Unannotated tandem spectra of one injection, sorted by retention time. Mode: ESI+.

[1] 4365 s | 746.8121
184.019; 1.000
340.397; 0.177
605.673; 0.877
688.770; 0.043
701.074; 0.048
705.087; 0.042
710.715; 0.049
711.817; 0.178
728.866; 0.466
729.883; 0.705

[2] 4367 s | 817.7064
183.982; 1.000
184.974; 0.228
185.991; 0.070
799.215; 0.079
799.879; 0.343
800.789; 0.055

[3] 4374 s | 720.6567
184.073; 1.000
608.634; 0.065

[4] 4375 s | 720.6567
183.985; 0.647
298.366; 0.051
310.838; 0.087
314.339; 0.044
324.293; 0.072
331.347; 0.043
349.938; 0.057
351.419; 0.055
354.401; 0.059
370.409; 0.803
423.508; 0.044
578.723; 0.068
579.864; 0.048
590.752; 0.205
605.591; 0.049
608.859; 0.166
619.633; 0.052
632.617; 0.049
660.753; 0.090
677.042; 0.040
685.901; 0.048
686.939; 0.040
687.844; 0.044
702.698; 0.518
703.884; 1.000

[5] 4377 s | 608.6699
296.380; 0.225
352.473; 0.321
590.786; 1.000
591.753; 0.197

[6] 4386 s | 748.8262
184.015; 1.000
300.369; 0.077
364.319; 0.141
381.439; 0.065
385.412; 0.068
607.703; 0.060
730.844; 0.266
731.948; 0.308

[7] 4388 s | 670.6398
165.119; 0.043
198.229; 0.065
229.226; 0.044
296.325; 0.108
317.256; 0.081
369.421; 0.534
371.390; 0.481
393.312; 0.055
397.348; 0.060
414.501; 0.044
425.299; 0.085
434.132; 0.053
448.494; 0.067
483.659; 0.083
498.712; 0.045
520.221; 0.049
523.564; 0.246
525.777; 0.076
532.596; 0.050
551.746; 0.063
552.709; 0.122
553.799; 1.000
556.682; 0.097
568.731; 0.063
571.581; 0.129
607.906; 0.050
611.594; 0.063
614.810; 0.069
628.764; 0.147
634.716; 0.098
636.237; 0.106
642.737; 0.055
652.042; 0.200
652.683; 0.601
653.378; 0.090
653.983; 0.188

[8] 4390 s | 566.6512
328.388; 1.000
356.438; 0.079
370.442; 0.050
412.480; 0.115

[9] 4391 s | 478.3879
139.173; 0.042
161.018; 0.045
172.895; 0.041
213.186; 0.091
239.255; 0.043
279.173; 0.045
297.328; 0.127
306.281; 0.072
333.183; 0.054
334.399; 0.131
360.446; 0.071
366.167; 0.049
377.183; 0.083
400.424; 0.053
404.421; 0.057
418.499; 0.125
419.262; 0.079
420.368; 0.183
421.397; 0.095
433.420; 0.136
436.309; 0.105
459.532; 0.146
460.493; 1.000
461.493; 0.379

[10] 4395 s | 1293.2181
666.917; 0.404
680.697; 0.136
681.536; 0.189
682.687; 0.319
703.632; 0.181
710.906; 0.122
722.720; 0.135
834.455; 0.186
896.887; 0.157
905.157; 0.227
990.309; 0.171
997.088; 0.247
1040.012; 0.507
1041.818; 0.933
1057.934; 0.300
1070.465; 0.294
1096.191; 0.164
1102.012; 0.498
1114.355; 0.137
1116.006; 0.210
1117.884; 0.164
1138.888; 0.217
1179.246; 0.163
1193.217; 0.187
1209.738; 0.268
1216.305; 0.220
1231.307; 0.172
1232.801; 0.142
1233.528; 0.433
1257.514; 0.150
1258.158; 0.256
1261.403; 0.142
1274.565; 0.396
1275.400; 1.000
1280.390; 0.128
1285.302; 0.131

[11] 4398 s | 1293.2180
528.461; 0.142
612.508; 0.108
662.759; 0.191
669.762; 0.120
684.832; 0.101
694.753; 0.111
710.658; 0.114
711.763; 0.157
736.894; 0.529
787.314; 0.150
788.678; 0.166
847.685; 0.287
857.458; 0.102
899.108; 0.149
945.963; 0.123
982.853; 0.108
1027.102; 0.120
1040.976; 0.162
1042.083; 0.102
1042.838; 1.000
1043.761; 0.465
1056.216; 0.113
1059.561; 0.422
1061.016; 0.254
1066.231; 0.101
1078.633; 0.162
1083.010; 0.352
1083.722; 0.101
1111.796; 0.183
1193.464; 0.099
1227.349; 0.197
1232.187; 0.181
1237.554; 0.120
1276.203; 0.114
1277.293; 0.582
1283.040; 0.155

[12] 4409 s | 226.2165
100.042; 0.193
138.010; 0.056
139.082; 0.073
141.124; 0.157
142.178; 0.084
152.157; 0.078
154.112; 0.167
166.123; 0.863
167.046; 0.292
168.078; 0.139
182.109; 0.061
183.218; 0.147
184.056; 0.209
190.167; 0.044
194.176; 0.188
198.084; 0.057
208.191; 1.000
209.261; 0.191
215.191; 0.122

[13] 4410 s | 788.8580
183.976; 1.000
185.055; 0.070
753.994; 0.084
759.998; 0.091
769.841; 0.047
770.943; 0.250
771.981; 0.386
772.778; 0.043

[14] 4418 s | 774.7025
184.073; 1.000

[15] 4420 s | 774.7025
160.998; 0.040
184.049; 0.402
278.273; 0.044
369.349; 0.312
370.355; 1.000
371.400; 0.321
385.334; 0.046
745.963; 0.125
747.068; 0.040
756.967; 0.297
757.836; 0.381

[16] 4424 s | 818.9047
184.025; 0.097
506.677; 0.064
534.717; 0.059
562.700; 0.259
563.742; 0.056
590.752; 0.050
800.393; 0.094
801.128; 0.727
802.041; 1.000

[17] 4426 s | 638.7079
619.898; 1.000
620.868; 0.365

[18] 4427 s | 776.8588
184.073; 0.344
185.077; 0.029
254.281; 0.016
268.299; 0.017
272.295; 0.125
282.317; 0.026
296.332; 0.058
300.326; 0.224
356.389; 0.037
385.274; 0.037
758.841; 0.047
776.859; 1.000

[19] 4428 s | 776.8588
184.067; 0.087
272.274; 0.182
296.275; 0.052
300.291; 0.311
301.328; 0.040
356.430; 0.041
385.305; 0.061
392.343; 0.147
409.408; 0.161
758.942; 0.435
759.867; 1.000

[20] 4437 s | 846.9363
296.332; 0.092
352.394; 0.048
534.598; 0.277
535.601; 0.095
538.593; 0.025
562.629; 0.039
576.645; 0.040
590.660; 0.490
591.664; 0.197
592.667; 0.023
594.655; 0.047
828.927; 0.190
829.931; 0.116
830.934; 0.022
846.937; 1.000

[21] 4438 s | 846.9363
534.712; 0.314
535.709; 0.046
562.744; 0.050
590.772; 0.632
591.753; 0.104
829.063; 1.000
830.012; 0.267

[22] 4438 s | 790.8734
184.073; 1.000
185.077; 0.113
592.677; 0.067
772.865; 0.040
790.875; 0.742

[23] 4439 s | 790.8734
184.102; 0.528
185.072; 0.054
534.758; 0.409
535.735; 0.109
547.707; 0.055
592.852; 0.695
605.760; 0.243
649.795; 0.040
667.258; 0.051
730.828; 0.083
747.708; 0.064
760.847; 0.047
773.081; 1.000
773.996; 0.990

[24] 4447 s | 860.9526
843.134; 0.342
844.032; 1.000

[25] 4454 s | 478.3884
108.947; 0.082
137.013; 0.072
141.082; 0.051
207.878; 0.084
210.136; 0.046
225.770; 0.060
265.249; 0.108
283.210; 0.143
291.267; 0.055
295.318; 0.073
308.283; 0.100
335.314; 0.051
347.211; 0.077
349.219; 0.061
352.391; 0.112
365.289; 0.080
376.241; 0.068
385.260; 0.073
389.399; 0.112
391.192; 0.061
402.368; 0.055
403.423; 0.113
407.450; 0.068
417.344; 0.067
418.383; 0.312
419.459; 0.053
420.444; 0.111
421.277; 0.054
432.465; 0.092
433.406; 0.104
436.517; 0.068
437.367; 0.143
446.386; 0.088
460.389; 1.000
461.488; 0.744
470.119; 0.244

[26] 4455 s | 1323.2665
393.413; 0.067
443.082; 0.077
620.247; 0.187
694.783; 0.202
695.572; 0.108
696.918; 0.086
708.714; 0.142
710.701; 0.079
716.862; 0.142
734.951; 0.103
735.849; 0.114
736.852; 0.543
762.898; 0.067
797.936; 0.072
866.819; 0.102
933.181; 0.097
1035.158; 0.073
1046.220; 0.083
1061.105; 0.099
1065.248; 0.071
1067.919; 0.114
1121.200; 0.084
1137.167; 0.199
1167.356; 0.232
1263.181; 1.000
1264.234; 0.242
1277.228; 0.134
1281.818; 0.088
1286.347; 0.214
1287.418; 0.351
1288.582; 0.161
1293.064; 0.080
1293.925; 0.092
1304.427; 0.640
1305.528; 0.818
1306.515; 0.143

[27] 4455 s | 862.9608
114.113; 0.058
116.893; 0.063
184.074; 0.254
192.940; 0.072
252.054; 0.061
347.827; 0.061
359.210; 0.060
421.951; 0.065
495.238; 0.113
661.318; 0.061
789.336; 0.073
862.965; 1.000

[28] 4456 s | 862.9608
495.368; 0.058
548.713; 0.041
563.736; 0.076
577.539; 0.084
589.712; 0.051
591.832; 0.104
592.844; 0.041
803.000; 0.050
804.813; 0.069
844.393; 0.216
845.760; 1.000

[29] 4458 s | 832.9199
113.839; 0.048
144.832; 0.055
168.197; 0.049
175.848; 0.057
184.073; 1.000
185.075; 0.081
215.225; 0.048
239.082; 0.055
352.060; 0.055
373.963; 0.061
485.803; 0.060
546.498; 0.055
731.257; 0.057
832.931; 0.321

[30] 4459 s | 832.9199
184.053; 0.196
281.131; 0.045
335.333; 0.047
353.165; 0.044
354.816; 0.057
356.320; 0.154
463.400; 0.147
464.554; 0.073
503.297; 0.046
522.787; 0.057
524.786; 0.049
534.663; 0.048
535.651; 0.092
536.746; 0.071
547.827; 0.097
550.863; 0.042
561.646; 0.042
564.851; 0.084
591.583; 0.070
617.560; 0.048
627.077; 0.077
638.981; 0.060
691.784; 0.063
708.849; 0.048
770.853; 0.046
772.699; 0.062
774.766; 0.176
790.919; 0.076
798.162; 0.065
798.970; 0.044
814.904; 0.635
815.996; 1.000

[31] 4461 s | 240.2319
69.003; 0.058
72.083; 0.149
100.127; 0.416
113.031; 0.091
122.143; 0.075
152.128; 0.168
154.145; 0.105
161.203; 0.118
168.182; 0.115
180.221; 0.229
181.095; 0.451
182.169; 0.702
198.191; 0.414
205.206; 0.227
212.264; 0.164
222.259; 1.000
224.147; 0.070

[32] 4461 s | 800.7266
184.073; 1.000

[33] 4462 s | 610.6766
296.332; 0.620
297.335; 0.647
298.338; 0.067
300.326; 0.069
301.330; 0.070
325.366; 0.039
339.382; 0.035
352.394; 0.485
353.398; 0.758
354.400; 0.103
356.389; 0.061
357.392; 0.078
591.664; 0.694
592.668; 0.175
610.677; 1.000

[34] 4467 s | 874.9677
562.764; 0.397
563.754; 0.129
590.818; 0.253
591.913; 0.080
618.884; 0.239
619.852; 0.098
646.892; 0.072
857.139; 1.000
858.125; 0.774

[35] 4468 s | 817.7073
183.995; 1.000
185.076; 0.344
186.051; 0.063
799.831; 0.335
800.884; 0.044

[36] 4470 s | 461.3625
85.070; 0.342
141.167; 0.610
149.035; 0.111
155.189; 0.665
289.165; 1.000
303.276; 0.749
307.287; 0.399
313.271; 0.041
321.315; 0.217
374.220; 0.048
401.399; 0.152
443.509; 0.401

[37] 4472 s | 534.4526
182.000; 0.040
226.074; 0.061
231.270; 0.052
269.313; 0.040
271.187; 0.056
311.373; 0.053
351.419; 0.142
371.238; 0.051
403.269; 0.051
415.415; 0.060
424.264; 0.043
439.393; 0.114
445.274; 0.161
447.529; 0.042
448.689; 0.053
458.505; 0.044
491.478; 0.052
492.304; 0.054
498.526; 0.100
506.486; 0.044
516.596; 1.000
517.450; 0.519
526.474; 0.068

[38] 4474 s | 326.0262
109.027; 0.043
123.046; 0.092
125.036; 0.108
132.003; 0.041
136.049; 0.041
151.110; 0.249
176.213; 0.040
180.103; 0.096
184.176; 0.065
203.048; 0.042
214.165; 0.042
220.233; 0.065
226.238; 0.068
234.258; 0.189
238.178; 0.060
256.280; 0.049
265.146; 0.210
266.054; 0.584
267.080; 0.292
268.091; 0.056
270.142; 0.056
279.333; 0.101
280.262; 0.068
281.239; 0.101
284.213; 0.057
291.340; 0.164
297.178; 0.063
298.248; 0.042
307.314; 0.092
308.340; 1.000
309.228; 0.189

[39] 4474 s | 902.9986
97.101; 0.168
111.118; 0.112
184.073; 1.000
401.353; 0.089
603.530; 0.094
616.994; 0.074
758.852; 0.076
903.002; 0.788

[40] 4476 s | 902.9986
546.713; 0.040
603.632; 0.129
884.288; 0.085
885.162; 0.349
886.029; 1.000

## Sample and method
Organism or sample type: Homo sapiens
Acquired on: LTQ Orbitrap Velos
Preparation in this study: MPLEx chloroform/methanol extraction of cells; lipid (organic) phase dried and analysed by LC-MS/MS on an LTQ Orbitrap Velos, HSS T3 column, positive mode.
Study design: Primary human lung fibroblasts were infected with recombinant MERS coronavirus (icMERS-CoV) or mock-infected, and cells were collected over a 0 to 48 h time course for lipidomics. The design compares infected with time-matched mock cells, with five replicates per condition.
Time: 24 h
Material: primary lung fibroblasts
Method: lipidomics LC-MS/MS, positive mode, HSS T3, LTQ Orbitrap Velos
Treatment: mock infection (no virus)
Project: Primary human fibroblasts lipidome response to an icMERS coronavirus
